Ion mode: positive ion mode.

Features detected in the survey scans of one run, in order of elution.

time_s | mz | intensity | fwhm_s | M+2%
1034 | 706.709 | 1.1e2 | 17 | -
1034 | 404.319 | 5.1e1 | 5 | -
1035 | 680.688 | 1.4e2 | 4 | -
1035 | 420.348 | 1.4e2 | 16 | -
1035 | 500.423 | 1.2e2 | 15 | -
1035 | 483.382 | 1.1e2 | 5 | -
1035 | 456.454 | 1.0e2 | 9 | -
1035 | 705.698 | 7.6e1 | 11 | -
1035 | 384.349 | 7.2e1 | 6 | -
1035 | 649.639 | 1.8e2 | 49 | -
1035 | 601.546 | 1.8e2 | 6 | -
1035 | 597.503 | 1.5e2 | 8 | -
1035 | 429.323 | 1.4e2 | 37 | -
1035 | 458.368 | 8.1e1 | 4 | -
1035 | 653.680 | 7.8e1 | 5 | -
1035 | 623.506 | 7.5e1 | 5 | -
1035 | 744.732 | 5.5e1 | 7 | -
1036 | 610.519 | 1.2e2 | 8 | -
1036 | 431.337 | 9.4e1 | 17 | -
1036 | 533.367 | 7.2e1 | 8 | -
1036 | 405.323 | 1.7e2 | 49 | -
1036 | 637.646 | 1.5e2 | 9 | -
1036 | 423.359 | 1.4e2 | 4 | -
1036 | 527.540 | 1.2e2 | 18 | -
1036 | 431.331 | 9.2e1 | 5 | -
1036 | 542.564 | 8.9e1 | 17 | -
1036 | 661.507 | 8.7e1 | 10 | -
1037 | 459.363 | 1.7e2 | 39 | -
1037 | 668.611 | 1.6e2 | 6 | -
1037 | 699.604 | 1.4e2 | 13 | -
1037 | 698.219 | 1.2e2 | 7 | -
1037 | 730.711 | 8.3e1 | 7 | -
1037 | 728.692 | 8.1e1 | 7 | -
1037 | 368.323 | 8.1e1 | 9 | -
1037 | 413.383 | 7.0e1 | 6 | -
1037 | 654.589 | 1.9e2 | 17 | -
1037 | 613.532 | 1.7e2 | 10 | -
1037 | 473.382 | 1.7e2 | 10 | -
1037 | 501.410 | 1.6e2 | 7 | -
1037 | 611.526 | 1.5e2 | 7 | -
1037 | 665.670 | 1.2e2 | 7 | -
1037 | 639.649 | 1.2e2 | 4 | -
1037 | 511.399 | 9.0e1 | 5 | -
1037 | 612.642 | 8.9e1 | 8 | -
1037 | 418.338 | 8.8e1 | 18 | -
1037 | 703.690 | 7.9e1 | 7 | -
1037 | 708.625 | 7.3e1 | 4 | -
1037 | 717.700 | 6.7e1 | 12 | -
1037 | 610.184 | 5.8e1 | 8 | -
1038 | 473.378 | 1.8e2 | 39 | -
1038 | 485.394 | 1.8e2 | 11 | -
1038 | 599.527 | 1.7e2 | 5 | -
1038 | 470.467 | 1.4e2 | 15 | -
1038 | 448.394 | 1.3e2 | 4 | -
1038 | 675.655 | 1.3e2 | 14 | -
1038 | 483.472 | 1.3e2 | 4 | -
1038 | 471.375 | 1.2e2 | 18 | -
1038 | 754.673 | 9.5e1 | 4 | -
1038 | 719.566 | 8.0e1 | 3 | -
1038 | 585.498 | 1.9e2 | 12 | -
1038 | 489.416 | 1.9e2 | 3 | -
1038 | 513.417 | 1.4e2 | 23 | -
1038 | 638.554 | 1.2e2 | 3 | -
1038 | 497.393 | 1.0e2 | 19 | -
1038 | 701.551 | 1.0e2 | 4 | -
1038 | 639.527 | 9.9e1 | 5 | -
1038 | 689.671 | 9.9e1 | 11 | -
1038 | 428.418 | 8.5e1 | 10 | -
1038 | 745.581 | 7.4e1 | 3 | -
1038 | 720.728 | 7.4e1 | 6 | -
1039 | 638.657 | 2.0e2 | 4 | -
1039 | 647.623 | 1.7e2 | 4 | -
1039 | 408.362 | 1.6e2 | 11 | -
1039 | 692.688 | 1.5e2 | 4 | -
1039 | 645.608 | 1.4e2 | 7 | -
1039 | 541.447 | 1.3e2 | 16 | -
1039 | 443.340 | 1.3e2 | 26 | -
1039 | 653.557 | 1.2e2 | 5 | -
1039 | 555.456 | 1.2e2 | 3 | -
1039 | 677.670 | 1.1e2 | 13 | -
1039 | 718.710 | 9.8e1 | 15 | -
1039 | 406.337 | 9.4e1 | 7 | -
1039 | 598.634 | 7.6e1 | 4 | -
1039 | 732.729 | 6.2e1 | 4 | -
1039 | 352.306 | 5.7e1 | 5 | -
1039 | 583.594 | 1.4e2 | 4 | -
1039 | 456.447 | 1.1e2 | 4 | -
1039 | 706.713 | 9.5e1 | 6 | -
1039 | 402.301 | 6.6e1 | 12 | -
1039 | 313.239 | 6.4e1 | 4 | -
1039 | 752.677 | 5.9e1 | 4 | -
1039 | 784.627 | 5.4e1 | 4 | -
1040 | 502.436 | 1.8e2 | 13 | -
1040 | 527.430 | 1.6e2 | 14 | -
1040 | 703.553 | 1.4e2 | 14 | -
1040 | 746.573 | 9.9e1 | 11 | -
1040 | 442.439 | 9.5e1 | 6 | -
1040 | 693.501 | 9.1e1 | 4 | -
1040 | 403.306 | 7.9e1 | 13 | -
1040 | 486.504 | 6.1e1 | 4 | -
1040 | 643.567 | 1.7e2 | 4 | -
1040 | 611.630 | 1.4e2 | 14 | -
1040 | 357.266 | 1.3e2 | 14 | -
1040 | 710.636 | 1.2e2 | 3 | -
1040 | 472.395 | 1.0e2 | 13 | -
1040 | 381.327 | 9.8e1 | 3 | -
1040 | 399.322 | 9.5e1 | 4 | -
1040 | 701.564 | 8.4e1 | 4 | -
1040 | 675.526 | 7.7e1 | 3 | -
1040 | 384.354 | 6.7e1 | 6 | -
1041 | 497.480 | 1.6e2 | 7 | -
1041 | 569.477 | 1.4e2 | 12 | -
1041 | 432.359 | 9.7e1 | 18 | -
1041 | 513.523 | 9.4e1 | 26 | -
1041 | 948.732 | 9.0e1 | 8 | -
1041 | 485.495 | 6.9e1 | 3 | -
1041 | 953.691 | 5.8e1 | 3 | -
1041 | 935.697 | 5.5e1 | 3 | -
1041 | 661.635 | 1.6e2 | 11 | -
1041 | 659.620 | 1.3e2 | 4 | -
1041 | 688.533 | 1.2e2 | 14 | -
1041 | 665.670 | 1.2e2 | 8 | -
1041 | 691.688 | 9.6e1 | 7 | -
1041 | 905.706 | 9.1e1 | 12 | -
1041 | 392.316 | 7.5e1 | 9 | -
1041 | 384.360 | 6.9e1 | 5 | -
1042 | 654.581 | 1.8e2 | 6 | -
1042 | 488.418 | 1.7e2 | 42 | -
1042 | 702.548 | 1.6e2 | 9 | -
1042 | 448.390 | 1.6e2 | 64 | -
1042 | 459.363 | 1.5e2 | 14 | -
1042 | 704.688 | 1.4e2 | 4 | -
1042 | 554.457 | 1.2e2 | 9 | -
1042 | 695.578 | 1.0e2 | 4 | -
1042 | 556.579 | 9.4e1 | 13 | -
1042 | 567.460 | 9.3e1 | 4 | -
1042 | 612.174 | 8.1e1 | 2 | -
1042 | 515.431 | 1.7e2 | 15 | -
1042 | 484.486 | 1.5e2 | 20 | -
1042 | 483.383 | 1.1e2 | 5 | -
1042 | 433.353 | 1.0e2 | 27 | -
1042 | 918.701 | 9.7e1 | 10 | -
1042 | 367.319 | 6.9e1 | 5 | -
1042 | 744.571 | 6.7e1 | 6 | -
1042 | 416.318 | 6.2e1 | 8 | -
1042 | 336.295 | 5.7e1 | 9 | -
1043 | 515.436 | 1.8e2 | 10 | -
1043 | 860.665 | 1.6e2 | 5 | -
1043 | 904.705 | 1.5e2 | 11 | -
1043 | 597.502 | 1.3e2 | 6 | -
1043 | 380.327 | 1.1e2 | 4 | -
1043 | 865.633 | 9.2e1 | 6 | -
1043 | 338.346 | 9.0e1 | 12 | -
1043 | 653.675 | 8.8e1 | 3 | -
1043 | 691.530 | 7.6e1 | 4 | -
1043 | 742.702 | 7.5e1 | 6 | -
1043 | 627.542 | 1.5e2 | 4 | -
1043 | 641.571 | 1.3e2 | 3 | -
1043 | 568.474 | 1.2e2 | 9 | -
1043 | 624.523 | 1.0e2 | 5 | -
1043 | 398.372 | 9.4e1 | 21 | -
1043 | 414.404 | 5.8e1 | 6 | -
1044 | 462.405 | 2.0e2 | 55 | -
1044 | 678.687 | 1.8e2 | 4 | -
1044 | 726.642 | 1.5e2 | 27 | -
1044 | 583.484 | 1.3e2 | 7 | -
1044 | 423.361 | 1.2e2 | 13 | -
1044 | 555.460 | 1.2e2 | 3 | -
1044 | 717.556 | 8.5e1 | 10 | -
1044 | 725.622 | 8.0e1 | 6 | -
1044 | 821.602 | 1.3e2 | 6 | -
1044 | 500.422 | 1.2e2 | 6 | -
1044 | 570.599 | 9.5e1 | 10 | -
1044 | 701.671 | 8.2e1 | 5 | -
1044 | 790.605 | 7.3e1 | 4 | -
1045 | 555.570 | 1.3e2 | 11 | -
1045 | 417.322 | 1.3e2 | 26 | -
1045 | 472.389 | 1.0e2 | 6 | -
1045 | 413.383 | 5.8e1 | 5 | -
1045 | 727.629 | 9.0e1 | 5 | -
1045 | 724.660 | 8.7e1 | 5 | -
1045 | 752.676 | 7.6e1 | 6 | -
1046 | 777.570 | 1.4e2 | 6 | -
1046 | 415.310 | 1.1e2 | 12 | -
1046 | 703.694 | 7.9e1 | 7 | -
1046 | 612.651 | 7.8e1 | 5 | -
1046 | 919.711 | 7.8e1 | 5 | -
1046 | 528.548 | 7.7e1 | 7 | -
1046 | 732.712 | 7.5e1 | 4 | -
1046 | 354.302 | 7.4e1 | 19 | -
1046 | 730.712 | 7.3e1 | 4 | -
1046 | 935.721 | 6.8e1 | 12 | -
1046 | 467.428 | 1.8e2 | 5 | -
1046 | 637.646 | 1.6e2 | 5 | -
1046 | 655.570 | 1.5e2 | 3 | -
1046 | 733.550 | 1.2e2 | 8 | -
1046 | 460.386 | 1.1e2 | 11 | -
1046 | 683.589 | 1.1e2 | 4 | -
1046 | 625.644 | 1.1e2 | 8 | -
1046 | 625.528 | 1.0e2 | 4 | -
1046 | 406.343 | 9.7e1 | 10 | -
1046 | 745.588 | 8.4e1 | 5 | -
1046 | 428.425 | 8.2e1 | 9 | -
1046 | 639.666 | 8.1e1 | 4 | -
1046 | 921.723 | 6.4e1 | 3 | -
1047 | 643.564 | 1.7e2 | 3 | -
1047 | 713.625 | 1.1e2 | 3 | -
1047 | 470.378 | 7.9e1 | 5 | -
1047 | 654.594 | 1.9e2 | 10 | -
1047 | 696.615 | 1.5e2 | 5 | -
1047 | 702.534 | 1.4e2 | 4 | -
1047 | 692.704 | 1.3e2 | 5 | -
1047 | 645.609 | 1.3e2 | 5 | -
1047 | 806.575 | 1.3e2 | 3 | -
1047 | 434.378 | 1.2e2 | 12 | -
1047 | 398.370 | 9.4e1 | 10 | -
1047 | 458.375 | 7.8e1 | 9 | -
1048 | 666.677 | 1.7e2 | 10 | -
1048 | 582.469 | 1.1e2 | 5 | -
1048 | 718.722 | 8.2e1 | 3 | -
1048 | 716.558 | 7.1e1 | 4 | -
1048 | 623.630 | 1.8e2 | 5 | -
1048 | 653.671 | 8.8e1 | 10 | -
1048 | 790.585 | 7.0e1 | 3 | -
1048 | 392.322 | 7.0e1 | 9 | -
1048 | 539.422 | 6.8e1 | 4 | -
1049 | 572.437 | 1.5e2 | 5 | -
1049 | 704.697 | 1.5e2 | 23 | -
1049 | 658.508 | 1.4e2 | 7 | -
1049 | 421.357 | 1.4e2 | 9 | -
1049 | 665.678 | 1.2e2 | 2 | -
1049 | 689.533 | 1.2e2 | 29 | -
1049 | 527.535 | 1.2e2 | 5 | -
1049 | 539.433 | 8.5e1 | 8 | -
1049 | 720.736 | 6.6e1 | 4 | -
1049 | 487.397 | 1.9e2 | 10 | -
1049 | 409.356 | 1.5e2 | 17 | -
1049 | 583.601 | 1.4e2 | 12 | -
1049 | 659.521 | 1.1e2 | 4 | -
1049 | 528.557 | 8.8e1 | 16 | -
1049 | 661.487 | 8.7e1 | 5 | -
1049 | 542.573 | 8.6e1 | 4 | -
1049 | 715.693 | 5.1e1 | 7 | -
1050 | 626.555 | 1.7e2 | 4 | -
1050 | 657.578 | 1.7e2 | 9 | -
1050 | 702.544 | 1.3e2 | 10 | -
1050 | 431.335 | 1.3e2 | 10 | -
1050 | 624.536 | 1.2e2 | 5 | -
1050 | 639.651 | 1.1e2 | 4 | -
1050 | 500.418 | 1.0e2 | 4 | -
1050 | 626.664 | 7.9e1 | 10 | -
1050 | 904.718 | 7.7e1 | 8 | -
1050 | 665.533 | 7.0e1 | 7 | -
1050 | 500.516 | 6.8e1 | 6 | -
1050 | 906.724 | 6.2e1 | 6 | -
1050 | 702.684 | 1.6e2 | 53 | -
1050 | 611.528 | 1.3e2 | 9 | -
1050 | 440.424 | 1.2e2 | 5 | -
1050 | 444.355 | 8.4e1 | 20 | -
1050 | 313.244 | 5.4e1 | 4 | -
1051 | 710.627 | 1.4e2 | 6 | -
1051 | 627.551 | 1.4e2 | 5 | -
1051 | 677.669 | 1.3e2 | 6 | -
1051 | 609.492 | 9.9e1 | 5 | -
1051 | 741.647 | 7.4e1 | 4 | -
1051 | 368.323 | 7.1e1 | 12 | -
1051 | 384.355 | 6.8e1 | 12 | -
1051 | 672.638 | 1.9e2 | 7 | -
1051 | 513.425 | 1.7e2 | 3 | -
1051 | 690.676 | 1.7e2 | 6 | -
1051 | 679.683 | 1.2e2 | 7 | -
1051 | 693.700 | 7.7e1 | 7 | -
1052 | 429.321 | 1.3e2 | 5 | -
1052 | 617.584 | 1.3e2 | 5 | -
1052 | 541.549 | 1.2e2 | 10 | -
1052 | 672.513 | 1.2e2 | 3 | -
1052 | 653.544 | 9.2e1 | 4 | -
1052 | 367.318 | 6.2e1 | 6 | -
1052 | 414.406 | 5.6e1 | 4 | -
1052 | 789.610 | 5.1e1 | 6 | -
1052 | 712.635 | 1.8e2 | 14 | -
1052 | 514.434 | 1.7e2 | 34 | -
1052 | 447.373 | 1.7e2 | 10 | -
1052 | 483.464 | 1.5e2 | 7 | -
1052 | 719.564 | 7.8e1 | 7 | -
1053 | 613.534 | 1.6e2 | 14 | -
1053 | 421.351 | 1.6e2 | 3 | -
1053 | 541.450 | 1.2e2 | 8 | -
1053 | 691.691 | 1.0e2 | 8 | -
1053 | 659.531 | 9.4e1 | 6 | -
1053 | 428.420 | 9.3e1 | 16 | -
1053 | 556.579 | 9.0e1 | 3 | -
1053 | 432.354 | 8.7e1 | 8 | -
1053 | 470.386 | 7.5e1 | 3 | -
1053 | 716.553 | 7.5e1 | 5 | -
1053 | 384.360 | 7.0e1 | 17 | -
1053 | 758.595 | 5.5e1 | 4 | -
1053 | 682.611 | 1.6e2 | 8 | -
1053 | 655.569 | 1.5e2 | 6 | -
1053 | 700.657 | 1.5e2 | 13 | -
1053 | 397.350 | 1.4e2 | 36 | -
1053 | 669.582 | 1.3e2 | 20 | -
1053 | 754.659 | 1.1e2 | 12 | -
1053 | 440.430 | 1.1e2 | 5 | -
1053 | 697.604 | 1.0e2 | 10 | -
1053 | 695.601 | 8.9e1 | 3 | -
1053 | 667.687 | 7.9e1 | 13 | -
1053 | 352.312 | 6.2e1 | 5 | -
1054 | 543.466 | 1.9e2 | 5 | -
1054 | 685.582 | 1.7e2 | 5 | -
1054 | 512.415 | 1.6e2 | 59 | -
1054 | 456.451 | 1.4e2 | 13 | -
1054 | 540.451 | 1.2e2 | 4 | -
1054 | 486.400 | 1.1e2 | 7 | -
1054 | 584.613 | 1.1e2 | 11 | -
1054 | 673.639 | 1.1e2 | 8 | -
1054 | 542.574 | 7.5e1 | 6 | -
1054 | 354.296 | 7.4e1 | 4 | -
1054 | 920.718 | 7.1e1 | 4 | -
1054 | 559.499 | 1.9e2 | 7 | -
1054 | 488.422 | 1.7e2 | 11 | -
1054 | 692.690 | 1.6e2 | 15 | -
1054 | 726.652 | 1.5e2 | 9 | -
1054 | 744.586 | 7.0e1 | 8 | -
1054 | 400.389 | 4.9e1 | 3 | -
1054 | 1054.939 | 4.6e1 | 4 | -
1055 | 597.504 | 1.7e2 | 4 | -
1055 | 489.416 | 1.6e2 | 7 | -
1055 | 645.602 | 1.5e2 | 4 | -
1055 | 366.320 | 1.2e2 | 5 | -
1055 | 689.665 | 1.1e2 | 7 | -
1055 | 555.575 | 1.1e2 | 7 | -
1055 | 709.603 | 1.0e2 | 4 | -
1055 | 379.309 | 9.8e1 | 12 | -
1055 | 523.861 | 8.6e1 | 8 | -
1055 | 935.750 | 5.6e1 | 4 | -
1055 | 102.131 | 1.9e2 | 94 | -
1055 | 515.437 | 1.6e2 | 4 | -
1055 | 651.654 | 1.6e2 | 9 | -
1055 | 483.472 | 1.5e2 | 8 | -
1055 | 583.594 | 1.5e2 | 6 | -
1055 | 710.649 | 1.4e2 | 5 | -
1055 | 446.365 | 1.2e2 | 5 | -
1055 | 677.676 | 1.1e2 | 5 | -
1055 | 616.459 | 9.6e1 | 4 | -
1055 | 482.835 | 7.5e1 | 8 | -
1055 | 717.704 | 5.6e1 | 5 | -
1056 | 657.580 | 1.9e2 | 5 | -
1056 | 629.559 | 1.7e2 | 14 | -
1056 | 696.631 | 1.5e2 | 16 | -
1056 | 567.459 | 1.1e2 | 5 | -
1056 | 680.704 | 1.1e2 | 4 | -
1056 | 102.094 | 9.7e1 | 52 | -
1056 | 750.647 | 8.3e1 | 4 | -
1056 | 761.606 | 7.3e1 | 4 | -
1056 | 598.536 | 1.9e2 | 4 | -
1056 | 635.629 | 1.9e2 | 3 | -
1056 | 688.668 | 1.7e2 | 5 | -
1056 | 666.684 | 1.5e2 | 9 | -
1056 | 527.540 | 1.2e2 | 12 | -
1056 | 728.692 | 8.4e1 | 3 | -
1057 | 776.231 | 1.8e2 | 4 | 69
1057 | 611.634 | 1.3e2 | 11 | -
1057 | 489.342 | 1.3e2 | 7 | -
1057 | 675.521 | 1.2e2 | 14 | -
1057 | 273.173 | 1.1e2 | 39 | -
1057 | 639.534 | 1.1e2 | 3 | -
1057 | 217.111 | 1.0e2 | 43 | -
1057 | 547.384 | 7.9e1 | 7 | -
1057 | 427.406 | 6.5e1 | 6 | -
1057 | 357.266 | 1.8e2 | 18 | -
1057 | 629.575 | 1.1e2 | 4 | -
1057 | 371.294 | 9.4e1 | 5 | -
1057 | 691.677 | 9.3e1 | 4 | -
1057 | 691.503 | 8.9e1 | 4 | -
1057 | 718.708 | 8.9e1 | 4 | -
1057 | 402.302 | 7.6e1 | 9 | -
1057 | 717.548 | 7.4e1 | 4 | -
1058 | 471.375 | 1.1e2 | 15 | -
1058 | 663.479 | 1.1e2 | 11 | -
1058 | 455.434 | 1.1e2 | 7 | -
1058 | 747.574 | 7.9e1 | 5 | -
1058 | 790.606 | 6.5e1 | 3 | -
1058 | 720.728 | 6.3e1 | 3 | -
1058 | 922.741 | 6.1e1 | 6 | -
1058 | 442.437 | 1.0e2 | 19 | -
1058 | 717.560 | 9.5e1 | 7 | -
1058 | 381.323 | 6.0e1 | 2 | -
1059 | 659.628 | 1.3e2 | 12 | -
1059 | 570.591 | 1.0e2 | 7 | -
1059 | 703.540 | 9.4e1 | 4 | -
1059 | 751.528 | 8.0e1 | 6 | -
1059 | 731.553 | 7.3e1 | 5 | -
1059 | 804.642 | 5.6e1 | 6 | -
1059 | 429.326 | 1.4e2 | 23 | -
1059 | 415.307 | 1.2e2 | 14 | -
1059 | 691.685 | 9.8e1 | 5 | -
1059 | 661.507 | 9.1e1 | 10 | -
1059 | 542.565 | 9.1e1 | 11 | -
1059 | 694.715 | 8.0e1 | 3 | -
